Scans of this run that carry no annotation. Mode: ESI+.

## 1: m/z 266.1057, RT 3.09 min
[59.0496,3]
[116.8599,4]
[121.0191,3]
[129.0959,3]
[151.1954,6]
[152.1815,19]
[155.8946,2]
[163.0959,12]
[167.2160,6]
[170.1340,4]
[171.0232,2]
[175.0269,2]
[176.1059,11]
[181.0944,90]
[185.0894,6]
[192.0157,3]
[206.1124,2]
[207.2202,53]
[209.0376,9]
[220.1572,8]
[225.0094,2]
[236.1217,4]
[238.1284,6]
[239.1424,3]
[241.7577,2]
[247.2678,5]
[249.1663,100]
[252.2666,4]

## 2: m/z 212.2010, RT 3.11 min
[135.0688,11]
[136.1678,23]
[140.0856,52]
[142.1603,11]
[156.1587,9]
[169.2011,13]
[180.2097,22]
[195.2395,100]

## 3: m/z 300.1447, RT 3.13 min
[86.1161,8]
[99.0103,8]
[168.1314,19]
[183.0919,10]
[195.1872,16]
[196.1526,19]
[211.1589,14]
[218.2242,9]
[221.0050,6]
[228.7955,16]
[234.2630,36]
[240.1783,27]
[241.1146,29]
[242.1203,12]
[243.0794,15]
[253.1403,10]
[256.3037,9]
[258.0878,18]
[260.2028,12]
[264.1507,13]
[265.0139,11]
[282.2561,71]
[283.2410,100]

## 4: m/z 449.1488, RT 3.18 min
[128.9533,14]
[260.9923,12]
[328.8346,5]
[337.0235,55]
[393.0863,100]
[393.3787,2]
[449.1451,20]

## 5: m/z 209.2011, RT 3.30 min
[65.0967,3]
[95.0958,3]
[109.1183,5]
[111.1356,9]
[127.1580,3]
[129.0876,3]
[135.1303,13]
[139.1349,56]
[147.0201,2]
[149.0851,40]
[167.1024,27]
[182.0568,35]
[191.2260,100]

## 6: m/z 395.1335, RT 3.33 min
[113.1108,15]
[121.1218,6]
[129.0729,6]
[173.2045,8]
[185.0712,30]
[201.2379,17]
[225.1021,8]
[233.2328,6]
[239.1656,7]
[243.1582,75]
[253.1676,9]
[257.1741,7]
[275.2144,19]
[277.1791,10]
[287.1646,10]
[301.1823,22]
[309.1256,13]
[310.8794,6]
[312.9669,7]
[319.1237,100]
[333.3001,13]
[335.1286,16]
[337.1304,9]
[351.1698,11]
[359.2583,10]
[363.1213,19]
[377.2097,52]
[378.2467,7]

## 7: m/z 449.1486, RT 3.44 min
[128.9534,29]
[138.1286,4]
[178.1832,5]
[180.1766,4]
[208.8861,4]
[218.2175,3]
[257.9668,3]
[260.9919,8]
[263.0531,4]
[328.8340,8]
[337.0234,51]
[393.0864,100]
[393.1410,3]
[409.4784,4]
[425.4520,4]
[449.1458,17]

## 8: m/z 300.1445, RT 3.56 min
[114.0189,13]
[154.0406,4]
[161.0273,3]
[198.2311,4]
[218.1224,3]
[238.1707,6]
[241.0950,16]
[243.2146,3]
[257.0421,5]
[257.8358,4]
[258.7640,2]
[261.0687,4]
[264.7332,7]
[269.1590,5]
[275.2693,14]
[282.1925,43]
[283.3371,100]
[285.1079,4]

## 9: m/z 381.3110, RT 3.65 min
[280.2816,2]
[295.2453,3]
[303.3800,4]
[311.2938,3]
[320.2441,3]
[321.0277,4]
[322.9166,6]
[328.3902,11]
[329.3820,16]
[346.3340,86]
[347.3236,14]
[354.9516,4]
[363.3509,68]
[364.3209,100]

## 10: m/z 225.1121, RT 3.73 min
[67.0166,2]
[73.0213,2]
[81.0785,100]
[82.0800,4]
[92.9964,5]
[99.1377,18]
[111.1530,9]
[135.1039,11]
[153.1622,56]
[154.1517,4]
[165.0499,9]
[166.1391,5]
[167.0168,3]
[168.1778,4]
[179.1707,12]
[183.0367,9]
[207.1029,46]
[208.2518,13]

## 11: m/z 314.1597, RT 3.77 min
[128.8408,4]
[137.1353,4]
[149.1829,6]
[156.0147,4]
[169.0242,15]
[173.0222,7]
[188.9974,3]
[190.1363,4]
[192.1928,5]
[202.9212,11]
[216.2556,4]
[225.1982,69]
[229.1746,5]
[230.1532,13]
[232.0474,5]
[233.0572,6]
[244.1683,12]
[255.0971,19]
[256.1836,14]
[256.9693,5]
[264.3184,5]
[267.8470,5]
[269.3134,5]
[271.0722,11]
[272.2719,15]
[289.0963,4]
[296.1839,54]
[297.1956,100]

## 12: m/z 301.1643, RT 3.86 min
[118.9543,10]
[127.0969,6]
[129.0294,5]
[134.0331,6]
[136.0128,4]
[159.1558,7]
[162.1912,13]
[170.1680,7]
[186.1834,4]
[209.2464,8]
[213.2110,10]
[216.1067,6]
[223.1382,10]
[234.0819,13]
[241.0431,18]
[241.9960,13]
[243.0374,5]
[245.1960,2]
[258.2104,10]
[259.3143,10]
[260.0858,17]
[263.1631,7]
[265.2592,27]
[270.2609,10]
[283.1016,100]
[284.2834,35]

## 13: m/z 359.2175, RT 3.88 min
[137.1787,10]
[143.0017,5]
[247.1912,19]
[256.2660,12]
[266.1794,7]
[269.2803,19]
[273.8947,11]
[274.9868,10]
[277.1390,28]
[283.8443,23]
[284.9797,16]
[286.9620,5]
[297.2791,6]
[298.9349,53]
[301.0171,55]
[303.3454,15]
[312.8332,5]
[314.2545,6]
[315.2634,10]
[318.1472,10]
[323.1732,6]
[324.2853,9]
[333.0035,23]
[337.0697,21]
[338.1353,14]
[338.9347,12]
[341.3076,100]
[342.1720,16]

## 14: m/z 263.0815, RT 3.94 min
[104.9470,10]
[119.0810,3]
[132.1483,42]
[133.0660,4]
[137.1286,2]
[149.0935,2]
[163.1180,3]
[164.8603,2]
[173.0978,6]
[175.1209,5]
[180.1003,4]
[181.0258,3]
[185.1305,7]
[192.0750,10]
[203.1063,24]
[205.2459,5]
[217.2254,19]
[219.1543,3]
[221.1292,14]
[236.9585,4]
[245.1728,100]
[246.1594,5]
[247.0648,2]

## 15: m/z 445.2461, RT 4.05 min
[201.0932,2]
[239.2144,2]
[276.2553,3]
[300.1718,4]
[317.3313,2]
[326.1455,3]
[327.3745,3]
[339.3565,3]
[340.9165,10]
[358.9615,2]
[360.9931,3]
[363.0123,10]
[365.2367,3]
[370.9313,3]
[383.2169,2]
[385.2438,8]
[387.0875,8]
[388.0291,3]
[389.2836,3]
[403.9567,2]
[404.8805,3]
[407.0356,2]
[410.1379,5]
[427.1604,11]
[428.9654,100]

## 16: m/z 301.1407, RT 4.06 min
[95.9426,1]
[128.9538,1]
[144.9285,1]
[184.8892,1]
[223.0832,1]
[240.2323,3]
[240.9205,1]
[245.0775,1]
[301.1428,100]

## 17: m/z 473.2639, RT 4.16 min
[315.1888,3]
[317.1994,2]
[321.1795,4]
[330.9477,3]
[346.3973,2]
[355.1392,2]
[357.2062,21]
[357.9733,3]
[361.1927,14]
[371.1425,8]
[386.3351,4]
[388.1022,13]
[389.0057,5]
[392.2651,3]
[413.2094,10]
[414.1844,20]
[415.0878,25]
[415.8879,12]
[417.3141,100]
[427.3798,4]
[429.0106,11]
[430.0651,5]
[431.3881,3]
[432.3363,5]
[437.0470,8]
[446.3287,3]
[455.2644,21]
[456.2180,10]

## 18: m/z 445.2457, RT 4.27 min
[238.8975,3]
[325.1510,4]
[347.1026,3]
[360.0251,3]
[360.9686,6]
[362.9957,8]
[381.8032,2]
[384.9737,7]
[386.2773,10]
[387.1140,14]
[427.2144,17]
[428.2770,9]
[429.1049,100]
[437.2826,5]

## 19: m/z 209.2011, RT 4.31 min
[101.1073,6]
[125.1017,4]
[126.1390,4]
[129.1689,9]
[135.1721,10]
[139.1537,38]
[141.0514,3]
[149.0727,71]
[150.1376,3]
[151.1471,15]
[152.1635,4]
[153.1776,7]
[167.1814,21]
[191.1810,100]
[192.1210,9]

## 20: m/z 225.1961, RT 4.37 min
[84.0427,3]
[86.0155,3]
[100.1169,100]
[104.8552,2]
[123.1364,6]
[137.1230,3]
[141.1390,3]
[165.1342,14]
[166.1296,4]
[168.1890,3]
[169.0197,3]
[197.1741,44]
[198.1086,14]
[208.2273,15]

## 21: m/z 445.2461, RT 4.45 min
[128.8879,2]
[297.1125,2]
[307.1963,5]
[316.1081,2]
[325.1165,4]
[336.8752,3]
[344.1642,4]
[348.1932,4]
[355.2878,3]
[359.1582,3]
[360.1981,8]
[360.9307,3]
[362.9225,17]
[364.8714,2]
[367.3565,3]
[384.8868,16]
[386.0553,6]
[387.1404,19]
[389.1067,2]
[400.9381,4]
[410.3191,3]
[413.9705,2]
[417.4399,3]
[427.1313,16]
[428.9738,100]
[437.0003,20]
[438.9895,4]

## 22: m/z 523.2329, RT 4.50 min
[143.0874,4]
[323.2858,3]
[344.8726,5]
[361.4383,3]
[383.1499,3]
[393.1848,6]
[403.1339,5]
[409.1244,4]
[410.2548,4]
[423.9575,3]
[438.0738,10]
[438.9179,12]
[440.9239,5]
[441.8798,4]
[443.1104,4]
[463.0978,20]
[464.6652,31]
[465.3046,100]
[475.4657,12]
[478.9530,3]
[493.8935,7]
[496.7081,7]
[498.1707,3]
[503.2077,4]
[504.2661,4]
[505.1301,18]
[505.9236,4]
[520.9334,3]

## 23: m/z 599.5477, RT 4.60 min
[140.1695,5]
[348.3939,5]
[460.4475,61]
[461.4598,8]
[486.5401,11]
[487.4773,100]
[488.4298,12]
[517.1517,3]
[539.2106,2]
[541.3255,4]
[581.3895,4]
[582.3918,2]
[599.5430,34]

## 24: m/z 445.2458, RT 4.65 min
[129.1073,4]
[303.1362,3]
[343.0307,5]
[359.9450,13]
[360.9962,9]
[363.0560,13]
[385.1874,12]
[387.1295,19]
[387.9062,4]
[401.0374,14]
[404.3788,2]
[405.0341,7]
[413.3744,3]
[427.1200,9]
[429.1852,100]
[430.2781,3]
[442.1695,2]
[445.2425,6]

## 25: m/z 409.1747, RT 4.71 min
[129.0082,4]
[135.0612,4]
[217.2659,5]
[267.1023,5]
[285.8445,4]
[289.1664,5]
[306.3190,7]
[311.3517,9]
[324.0077,17]
[327.0312,65]
[333.1695,10]
[336.1866,6]
[347.1248,13]
[348.8723,4]
[350.0939,13]
[351.0597,57]
[352.4179,9]
[353.1478,23]
[361.0716,11]
[363.2217,4]
[365.9364,9]
[371.0616,11]
[374.2987,17]
[375.3568,7]
[377.2572,7]
[381.1797,5]
[391.1331,100]
[392.2393,31]

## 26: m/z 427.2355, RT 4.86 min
[111.0311,13]
[128.9051,16]
[180.8967,7]
[194.1718,7]
[207.1984,12]
[227.1341,9]
[269.1349,100]
[287.1977,47]
[295.1330,9]
[321.2086,6]
[329.0156,10]
[343.0710,24]
[345.0381,23]
[346.2025,12]
[347.2995,11]
[365.1837,32]
[367.1830,39]
[368.1202,6]
[369.0675,32]
[383.0803,9]
[385.0653,15]
[386.1787,7]
[398.0636,8]
[400.9262,6]
[408.6993,20]
[409.4619,16]
[410.2563,37]
[418.7238,11]

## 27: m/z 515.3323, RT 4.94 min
[280.2415,16]
[298.1012,18]
[329.0333,62]
[337.1241,27]
[357.1492,74]
[369.0392,19]
[377.3479,42]
[384.8826,19]
[392.3608,25]
[397.2128,23]
[414.8833,18]
[430.8358,32]
[432.9482,83]
[435.4578,16]
[436.7234,22]
[439.1024,31]
[446.1289,18]
[455.1170,35]
[456.1210,35]
[457.1397,85]
[469.3836,15]
[471.0435,33]
[472.4998,20]
[488.8201,27]
[497.3586,100]
[498.2977,19]
[500.9572,69]
[506.6531,94]

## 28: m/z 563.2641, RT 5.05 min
[357.2886,4]
[365.3370,2]
[383.0183,2]
[423.1777,2]
[443.3877,5]
[448.5065,5]
[449.3650,2]
[470.8453,5]
[477.0639,2]
[478.1414,7]
[478.9840,7]
[480.8947,8]
[487.0397,3]
[502.9721,6]
[504.8074,10]
[505.5149,5]
[507.1947,100]
[518.6926,4]
[536.9175,4]
[545.0735,13]
[545.9866,5]
[553.9689,2]

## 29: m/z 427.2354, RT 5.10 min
[111.1327,7]
[129.1355,20]
[177.1913,6]
[187.2376,5]
[239.1073,5]
[268.3012,7]
[269.1747,100]
[287.2360,9]
[314.2361,14]
[315.3101,8]
[320.8809,7]
[334.7952,13]
[341.0746,5]
[342.2976,12]
[343.0593,38]
[344.9313,42]
[355.9867,5]
[365.3589,6]
[366.8292,8]
[383.1331,15]
[384.1059,13]
[386.1328,6]
[388.1127,9]
[390.9546,7]
[409.3361,27]
[410.3122,31]
[411.1623,23]
[418.9301,25]

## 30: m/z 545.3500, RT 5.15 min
[179.1036,9]
[379.4011,10]
[385.2891,9]
[387.2304,15]
[398.1164,11]
[403.1512,12]
[412.2204,10]
[420.7361,18]
[460.2557,34]
[463.0031,41]
[467.4193,12]
[468.5345,52]
[469.3575,91]
[482.1302,8]
[485.1595,50]
[486.2138,34]
[487.0920,94]
[487.8205,23]
[489.1021,90]
[495.4016,13]
[500.1262,10]
[501.1261,57]
[503.2058,11]
[518.0109,19]
[518.9583,9]
[527.4395,100]
[528.1687,44]
[536.3586,26]

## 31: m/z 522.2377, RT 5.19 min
[144.8597,3]
[160.1795,3]
[245.0213,3]
[256.2506,3]
[297.0796,3]
[404.1680,3]
[436.9583,20]
[437.9952,9]
[439.9874,7]
[440.8109,3]
[447.3575,3]
[448.4823,12]
[449.1215,100]
[462.2009,9]
[463.1124,14]
[464.1133,20]
[465.1494,6]
[466.0494,12]
[466.8458,4]
[469.1340,7]
[477.2198,3]
[479.0178,9]
[481.1907,7]
[497.1969,6]
[503.5423,10]
[504.7899,20]
[505.3966,24]
[513.9418,4]

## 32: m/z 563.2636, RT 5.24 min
[129.0129,7]
[339.2061,8]
[423.2281,6]
[424.4841,100]
[425.3562,6]
[443.4642,12]
[451.4332,7]
[478.1322,24]
[479.2552,13]
[479.9485,6]
[481.1494,13]
[501.4656,9]
[503.0996,19]
[504.1203,9]
[505.2119,60]
[506.0771,12]
[507.2211,70]
[516.4578,28]
[519.0790,23]
[519.9553,9]
[521.9828,7]
[527.7886,7]
[537.0833,15]
[545.4260,18]
[546.2522,25]
[547.0901,17]
[550.7157,14]
[554.3598,8]

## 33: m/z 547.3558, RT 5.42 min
[128.9012,8]
[234.0237,6]
[322.9554,4]
[356.9547,4]
[362.3318,10]
[371.2103,7]
[400.2861,6]
[407.0842,7]
[429.1753,6]
[438.2860,12]
[449.1753,5]
[455.2930,9]
[462.8267,11]
[465.1880,23]
[480.9911,8]
[485.1711,8]
[486.9467,37]
[488.2432,6]
[488.9969,18]
[491.3027,6]
[503.0491,11]
[507.0739,6]
[517.6985,7]
[521.0557,6]
[529.1821,31]
[530.3446,100]
[538.3193,35]
[539.5618,8]

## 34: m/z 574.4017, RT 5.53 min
[357.2005,10]
[371.3166,6]
[403.1035,10]
[408.4978,12]
[431.3634,19]
[444.3517,16]
[455.9658,24]
[460.2064,7]
[462.4666,32]
[463.3306,7]
[466.7610,6]
[471.1741,10]
[487.2334,61]
[489.0518,23]
[490.0309,8]
[507.3094,7]
[511.0895,10]
[516.1693,18]
[516.8538,22]
[519.2838,11]
[530.8587,20]
[531.9316,12]
[536.7504,10]
[538.3867,16]
[548.7838,17]
[556.4808,100]
[557.4278,68]
[565.5230,23]

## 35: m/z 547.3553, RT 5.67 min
[300.1152,4]
[336.2470,4]
[371.1848,9]
[397.1537,6]
[431.3187,3]
[432.1995,7]
[462.0509,15]
[462.8975,9]
[464.9568,11]
[466.0744,3]
[481.8631,12]
[487.2734,20]
[488.2917,21]
[489.2510,24]
[490.0395,5]
[490.6960,3]
[500.3199,4]
[502.0359,4]
[503.0352,10]
[504.4104,5]
[505.3334,3]
[521.7725,6]
[529.3192,46]
[530.3260,100]
[530.9437,3]
[532.7087,5]
[535.1325,4]
[538.4427,15]

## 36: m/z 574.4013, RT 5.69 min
[224.2350,9]
[298.1136,8]
[431.3093,18]
[434.4604,9]
[444.3943,24]
[456.7801,15]
[460.3739,23]
[461.4124,32]
[462.3693,51]
[471.1424,29]
[487.3814,100]
[488.9212,30]
[493.1655,21]
[501.3139,12]
[514.1149,13]
[515.3438,31]
[516.1691,8]
[518.4209,14]
[525.1931,13]
[530.0111,18]
[532.3211,25]
[533.1639,12]
[535.5114,9]
[556.4407,86]
[557.2999,84]
[565.1667,37]
[566.1402,20]
[574.3936,49]

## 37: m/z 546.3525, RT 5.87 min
[222.2303,3]
[252.2516,3]
[321.2784,3]
[349.0446,3]
[371.2089,4]
[373.2459,7]
[404.2731,4]
[408.4482,5]
[419.4174,3]
[428.5124,3]
[431.2415,5]
[451.4359,12]
[462.0219,8]
[462.7824,6]
[465.2985,8]
[466.1712,8]
[475.1743,18]
[487.2065,41]
[488.3276,24]
[489.2769,36]
[490.5145,5]
[491.1580,5]
[492.6969,4]
[500.5430,7]
[507.1237,3]
[529.4324,69]
[530.4239,100]
[538.4689,40]

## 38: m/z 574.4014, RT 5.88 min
[220.9253,3]
[354.3607,3]
[415.3167,2]
[416.4650,5]
[431.3478,37]
[443.2683,7]
[456.3387,4]
[469.2633,2]
[471.1644,4]
[478.6698,10]
[482.0764,3]
[487.3565,100]
[489.0156,17]
[513.8928,4]
[515.2508,5]
[516.1664,13]
[517.0128,18]
[518.2405,4]
[521.3056,4]
[529.6294,7]
[530.8044,6]
[534.5735,3]
[538.4066,7]
[554.7275,3]
[556.4517,88]
[557.4991,54]
[565.4336,11]
[571.4246,3]

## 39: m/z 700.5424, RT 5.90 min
[128.9532,3]
[181.8872,4]
[190.9567,3]
[214.2530,100]
[225.1401,3]
[329.8781,3]
[334.6585,3]
[337.3684,3]
[407.9628,3]
[457.2268,4]
[474.4129,3]
[475.4420,3]
[504.9788,3]
[531.2608,32]
[532.2572,6]
[588.8895,4]

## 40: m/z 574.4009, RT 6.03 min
[431.3331,25]
[456.3795,2]
[481.8460,4]
[484.4539,2]
[487.3505,100]
[489.0652,2]
[515.1978,2]
[516.3853,4]
[517.1879,2]
[531.3651,4]
[533.2949,2]
[539.3615,2]
[556.2122,10]
[557.3848,8]

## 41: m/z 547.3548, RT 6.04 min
[248.0792,6]
[254.2340,6]
[257.2407,7]
[305.2487,6]
[311.2701,6]
[312.0190,3]
[313.3101,6]
[408.3542,3]
[431.4025,5]
[432.3733,3]
[434.4828,6]
[449.4179,4]
[462.2552,2]
[485.5855,5]
[487.3932,100]
[488.3503,74]
[489.1196,15]
[490.2199,3]
[491.2152,9]
[504.3914,2]
[509.1645,7]
[511.4933,5]
[516.8754,8]
[529.6237,74]
[530.4869,79]
[532.1854,2]
[538.3811,38]
[545.8084,3]

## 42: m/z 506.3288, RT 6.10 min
[274.9877,2]
[319.0820,3]
[320.1127,3]
[375.1698,7]
[376.1759,38]
[377.1779,64]
[432.2380,27]
[433.2405,100]
[489.3031,64]

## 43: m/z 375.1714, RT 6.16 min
[263.0472,48]
[319.1098,100]
[320.1138,4]
[375.1725,67]

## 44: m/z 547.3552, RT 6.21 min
[135.1757,5]
[290.2639,5]
[431.3736,2]
[432.2824,5]
[465.2561,6]
[486.4059,4]
[487.2702,66]
[488.3940,100]
[489.1516,7]
[491.2048,7]
[529.4747,31]
[530.3474,24]
[538.5498,23]

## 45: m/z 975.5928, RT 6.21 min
[263.1602,6]
[264.1205,4]
[319.1463,10]
[320.1244,10]
[321.1848,3]
[375.2002,46]
[376.1694,58]
[377.1860,20]
[431.2673,34]
[432.2628,45]
[433.3363,20]
[487.3129,62]
[488.3267,100]
[489.3247,53]

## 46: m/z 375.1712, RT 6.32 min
[263.0470,43]
[319.1096,100]
[375.1722,63]

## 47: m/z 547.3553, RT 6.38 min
[177.0721,4]
[208.1451,4]
[325.2196,5]
[371.2344,13]
[383.3383,8]
[431.3138,5]
[462.0544,16]
[463.2052,6]
[464.9677,11]
[469.2924,4]
[474.6652,5]
[487.2150,15]
[488.2670,12]
[489.2354,24]
[490.0668,6]
[491.3718,5]
[502.1369,5]
[503.1882,9]
[504.1107,5]
[515.2052,7]
[520.9822,4]
[525.4802,9]
[529.3188,27]
[530.3642,100]
[531.6436,4]
[532.8366,5]
[538.3633,18]
[538.9999,5]

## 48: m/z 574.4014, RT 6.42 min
[292.3033,9]
[389.4571,25]
[413.3966,7]
[442.2646,9]
[472.7471,12]
[481.3314,12]
[485.2126,8]
[487.3656,34]
[488.4639,13]
[489.1731,48]
[490.2390,47]
[493.2369,51]
[497.4249,14]
[514.0312,12]
[515.4053,22]
[516.3962,100]
[517.1837,29]
[517.9897,8]
[528.3693,7]
[530.7621,38]
[532.3685,9]
[533.3348,15]
[538.4009,22]
[556.4015,43]
[557.3116,39]
[558.1823,9]
[565.3752,61]
[566.3724,8]

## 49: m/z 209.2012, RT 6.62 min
[80.9798,3]
[139.1799,40]
[149.0440,74]
[151.1584,6]
[166.9693,40]
[181.2089,3]
[183.1830,3]
[191.0656,100]

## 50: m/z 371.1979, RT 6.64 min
[101.0998,6]
[129.0900,5]
[147.0415,8]
[159.0133,45]
[165.1035,10]
[211.1632,4]
[215.0784,100]
[215.9408,3]
[222.9787,3]
[241.2503,4]
[259.2371,32]
[268.2892,32]
[268.9645,8]
[283.2915,3]
[287.0186,7]
[288.9489,3]
[301.2351,6]
[312.0490,5]
[313.1892,8]
[314.0952,4]
[315.1599,11]
[327.2511,2]
[329.1353,3]
[335.3612,3]
[336.2748,5]
[353.3195,36]
[354.2845,4]
[355.0950,13]

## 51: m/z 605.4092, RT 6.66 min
[184.1728,3]
[520.1225,4]
[521.1565,7]
[523.0627,4]
[545.3271,5]
[546.4368,27]
[547.3467,100]
[548.2552,3]
[587.3113,4]
[588.3980,7]

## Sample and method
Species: Homo sapiens
Acquired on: LTQ Orbitrap Velos
Sample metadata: strain: Huh7 cell line; method: positive ion mode lipidomics, LC-MS/MS; time: 24 h post infection; material: cultured cells (lipid extract); treatment: mock infection
Title: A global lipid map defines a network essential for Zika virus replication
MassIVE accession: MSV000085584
